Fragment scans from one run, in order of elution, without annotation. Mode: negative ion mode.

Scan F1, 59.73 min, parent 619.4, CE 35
|MZ|Intensity|
|:---|:---|
|218.8|15|
|350.3|40|
|355.0|19|
|391.2|15|
|462.9|54|
|464.4|17|
|465.0|26|
|482.2|25|
|483.8|21|
|549.8|66|
|550.9|50|
|551.8|79|
|552.8|59|
|561.3|16|
|571.7|15|
|572.8|38|
|573.7|100|
|574.8|55|

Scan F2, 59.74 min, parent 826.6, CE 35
|MZ|Intensity|
|:---|:---|
|764.3|11|
|766.3|100|
|767.4|36|
|778.8|5|
|779.7|3|

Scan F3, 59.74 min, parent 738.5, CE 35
|MZ|Intensity|
|:---|:---|
|279.2|100|
|280.2|13|
|458.4|2|
|476.1|19|
|477.0|3|
|600.7|3|
|627.0|6|
|631.0|2|
|650.2|3|
|668.6|9|
|669.4|3|
|670.7|2|
|690.8|4|
|691.7|5|
|692.9|13|
|719.7|3|
|721.8|2|

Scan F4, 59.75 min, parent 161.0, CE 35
|MZ|Intensity|
|:---|:---|
|88.6|2|
|95.0|2|
|97.0|3|
|112.8|2|
|115.8|9|
|117.3|2|
|125.0|73|
|126.0|2|
|161.0|100|

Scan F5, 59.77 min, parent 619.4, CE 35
|MZ|Intensity|
|:---|:---|
|309.3|11|
|350.1|30|
|354.0|11|
|398.4|12|
|462.9|19|
|464.9|33|
|483.9|21|
|513.7|11|
|529.6|11|
|549.8|46|
|550.8|100|
|551.9|28|
|552.8|15|
|571.5|38|
|572.5|36|
|573.8|80|
|574.9|24|
|575.7|12|

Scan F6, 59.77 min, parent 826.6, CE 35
|MZ|Intensity|
|:---|:---|
|279.2|2|
|757.9|4|
|764.4|13|
|765.6|12|
|766.3|100|
|767.3|29|
|779.0|5|
|780.1|3|

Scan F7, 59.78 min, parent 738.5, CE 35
|MZ|Intensity|
|:---|:---|
|279.2|100|
|280.3|27|
|476.2|18|
|477.4|3|
|600.6|2|
|627.1|3|
|668.4|5|
|669.5|5|
|690.9|2|
|691.9|5|
|692.9|5|
|721.3|3|

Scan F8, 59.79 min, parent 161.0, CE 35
|MZ|Intensity|
|:---|:---|
|86.9|3|
|91.1|3|
|92.7|2|
|115.7|3|
|116.7|2|
|124.8|49|
|126.0|3|
|131.0|7|
|160.9|100|

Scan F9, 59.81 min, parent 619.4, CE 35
|MZ|Intensity|
|:---|:---|
|307.7|11|
|352.8|17|
|392.3|13|
|407.2|12|
|433.3|16|
|462.8|36|
|464.8|57|
|466.9|24|
|482.7|14|
|529.5|19|
|549.7|42|
|550.8|100|
|551.7|49|
|552.7|40|
|572.0|31|
|573.2|36|
|573.9|79|
|574.9|19|

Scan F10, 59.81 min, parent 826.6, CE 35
|MZ|Intensity|
|:---|:---|
|279.2|3|
|756.4|3|
|764.3|15|
|765.6|12|
|766.3|100|
|767.3|25|
|780.0|4|

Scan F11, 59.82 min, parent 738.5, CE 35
|MZ|Intensity|
|:---|:---|
|279.2|100|
|280.3|17|
|476.1|17|
|600.6|3|
|614.3|2|
|669.0|8|
|670.2|3|
|677.8|2|
|690.8|4|
|692.2|5|
|693.2|5|
|694.0|3|

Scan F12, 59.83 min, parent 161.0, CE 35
|MZ|Intensity|
|:---|:---|
|84.9|2|
|89.1|3|
|99.4|4|
|112.9|2|
|124.9|51|
|125.9|1|
|127.0|3|
|130.2|2|
|131.0|3|
|132.0|2|
|133.0|2|
|142.8|5|
|160.9|100|

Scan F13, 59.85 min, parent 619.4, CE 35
|MZ|Intensity|
|:---|:---|
|220.8|13|
|350.3|24|
|351.3|21|
|360.9|12|
|440.6|12|
|464.7|24|
|512.9|12|
|545.2|11|
|549.6|50|
|550.8|100|
|551.7|46|
|552.3|12|
|552.9|24|
|571.6|35|
|572.8|41|
|573.9|86|
|575.4|18|
|600.9|12|

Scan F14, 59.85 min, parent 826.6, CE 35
|MZ|Intensity|
|:---|:---|
|756.3|2|
|758.5|2|
|764.3|16|
|765.6|24|
|766.4|100|
|767.4|40|
|779.4|5|

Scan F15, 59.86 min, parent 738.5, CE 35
|MZ|Intensity|
|:---|:---|
|277.4|3|
|279.2|100|
|280.3|17|
|476.3|18|
|477.3|4|
|600.7|2|
|627.0|2|
|668.6|4|
|670.4|3|
|691.7|7|
|693.0|8|
|720.0|2|

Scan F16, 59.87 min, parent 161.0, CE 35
|MZ|Intensity|
|:---|:---|
|59.0|2|
|80.8|2|
|88.9|3|
|112.8|6|
|114.8|3|
|117.9|1|
|124.9|45|
|125.9|4|
|127.2|2|
|129.0|2|
|130.9|17|
|132.1|3|
|134.0|3|
|160.9|100|

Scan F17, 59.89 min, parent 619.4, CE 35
|MZ|Intensity|
|:---|:---|
|350.4|15|
|352.1|18|
|353.0|15|
|354.9|16|
|443.7|9|
|462.8|25|
|464.7|45|
|466.7|11|
|483.8|33|
|533.7|12|
|549.7|59|
|550.7|100|
|551.8|50|
|552.7|18|
|571.8|24|
|572.6|30|
|573.3|18|
|574.0|44|

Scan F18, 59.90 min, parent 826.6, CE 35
|MZ|Intensity|
|:---|:---|
|279.3|2|
|756.5|3|
|758.3|3|
|764.2|18|
|765.8|30|
|766.4|100|
|767.3|33|
|778.1|3|
|779.1|3|

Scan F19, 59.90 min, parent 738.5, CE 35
|MZ|Intensity|
|:---|:---|
|279.2|100|
|280.3|18|
|458.1|2|
|476.2|12|
|477.4|4|
|614.4|2|
|668.4|3|
|669.1|4|
|691.5|4|
|692.6|4|
|694.1|2|

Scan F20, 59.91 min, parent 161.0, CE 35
|MZ|Intensity|
|:---|:---|
|84.9|3|
|88.9|3|
|99.9|2|
|100.9|2|
|117.0|2|
|124.9|63|
|126.1|11|
|129.9|6|
|160.9|100|

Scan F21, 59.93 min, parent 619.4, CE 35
|MZ|Intensity|
|:---|:---|
|350.2|16|
|352.8|19|
|398.1|18|
|399.6|11|
|463.0|30|
|464.8|48|
|466.9|11|
|482.8|24|
|483.8|20|
|550.2|35|
|551.0|60|
|551.9|19|
|552.8|27|
|555.1|13|
|571.6|37|
|572.7|69|
|573.7|100|
|602.5|11|

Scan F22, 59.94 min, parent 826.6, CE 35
|MZ|Intensity|
|:---|:---|
|757.6|2|
|764.4|17|
|765.7|16|
|766.4|100|
|767.3|33|
|778.7|2|

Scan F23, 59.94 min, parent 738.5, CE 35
|MZ|Intensity|
|:---|:---|
|279.3|100|
|280.3|13|
|476.2|8|
|627.0|3|
|630.9|4|
|668.5|5|
|669.3|4|
|670.9|2|
|691.2|4|
|692.3|3|
|693.1|6|

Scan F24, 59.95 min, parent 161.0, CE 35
|MZ|Intensity|
|:---|:---|
|112.8|3|
|115.0|3|
|116.6|3|
|125.0|69|
|126.1|5|
|127.0|3|
|131.2|4|
|143.2|13|
|161.0|100|

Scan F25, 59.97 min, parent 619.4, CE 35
|MZ|Intensity|
|:---|:---|
|350.3|20|
|353.2|21|
|355.4|12|
|398.3|10|
|433.5|9|
|462.5|10|
|464.8|11|
|483.8|23|
|549.8|30|
|550.8|100|
|551.8|30|
|552.7|14|
|571.6|15|
|572.7|18|
|573.4|55|
|574.4|23|
|575.2|11|
|600.5|15|

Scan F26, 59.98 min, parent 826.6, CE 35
|MZ|Intensity|
|:---|:---|
|756.8|2|
|764.4|13|
|766.3|100|
|767.3|31|
|769.8|2|
|778.5|3|

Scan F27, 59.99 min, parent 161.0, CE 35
|MZ|Intensity|
|:---|:---|
|88.9|5|
|101.0|2|
|116.1|1|
|117.0|2|
|124.9|57|
|125.9|1|
|132.1|4|
|142.0|2|
|142.9|2|
|158.0|2|
|160.9|100|

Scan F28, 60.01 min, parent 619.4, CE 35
|MZ|Intensity|
|:---|:---|
|350.1|22|
|391.2|19|
|462.9|29|
|464.5|18|
|466.2|17|
|482.7|43|
|484.0|25|
|549.7|48|
|550.6|100|
|551.7|88|
|552.6|50|
|560.8|25|
|562.8|20|
|571.4|19|
|572.4|37|
|573.3|49|
|574.1|58|
|575.8|32|

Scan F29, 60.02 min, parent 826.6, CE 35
|MZ|Intensity|
|:---|:---|
|758.1|3|
|764.3|13|
|765.5|9|
|766.4|100|
|767.5|25|

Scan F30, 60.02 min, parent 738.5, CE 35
|MZ|Intensity|
|:---|:---|
|279.2|100|
|280.3|17|
|476.3|13|
|600.5|3|
|668.1|2|
|669.1|7|
|671.3|3|
|690.9|2|
|692.0|10|
|692.9|3|

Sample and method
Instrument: Thermo Scientific LTQ FT
